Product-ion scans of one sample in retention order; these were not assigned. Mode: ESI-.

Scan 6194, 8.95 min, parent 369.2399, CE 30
269.7540 87; 288.6959 100; 289.9417 81; 348.0680 83

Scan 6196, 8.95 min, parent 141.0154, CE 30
86.8818 97; 102.1092 92; 109.0368 85; 111.8598 100

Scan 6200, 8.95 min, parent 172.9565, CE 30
76.9684 2; 154.9151 1; 154.9459 100; 172.9565 21

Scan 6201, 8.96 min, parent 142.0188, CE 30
72.7109 92; 85.5038 100; 107.2818 92

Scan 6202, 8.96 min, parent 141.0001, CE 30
70.8990 92; 76.9491 68; 78.0990 64; 83.9983 66; 85.9668 75; 91.0527 77; 91.9952 80; 92.0546 89; 93.0569 73; 93.0964 82; 98.9558 79; 105.8987 71; 114.1195 100; 122.0999 84; 124.8635 70; 129.9945 85; 133.1085 71

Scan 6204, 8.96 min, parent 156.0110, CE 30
73.8979 1; 78.9716 3; 79.9795 4; 92.0490 46; 156.0110 100

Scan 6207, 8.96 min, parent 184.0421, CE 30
76.9686 7; 94.9790 2; 125.1658 1; 147.0049 1; 166.0316 10; 182.0269 1; 184.0422 100

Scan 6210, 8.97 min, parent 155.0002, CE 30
72.9915 100; 73.0278 16

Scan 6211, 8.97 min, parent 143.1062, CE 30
72.8199 22; 75.0075 24; 143.1067 100

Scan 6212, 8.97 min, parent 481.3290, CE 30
88.0455 52; 127.0002 56; 203.1234 100; 391.2353 85; 449.4253 68

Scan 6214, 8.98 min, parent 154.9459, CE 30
72.9915 9; 74.9375 1; 82.5773 1; 99.2846 1; 154.9459 100

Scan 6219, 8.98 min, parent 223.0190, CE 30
99.0051 5; 141.0154 100; 141.0522 2

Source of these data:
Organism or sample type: Homo sapiens
Acquired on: Thermo Q Exactive Plus Orbitrap
Sample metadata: material: jejunum lumen supernatant; time: time point 6; method: CSH, negative mode; factor: Time point 6
Title: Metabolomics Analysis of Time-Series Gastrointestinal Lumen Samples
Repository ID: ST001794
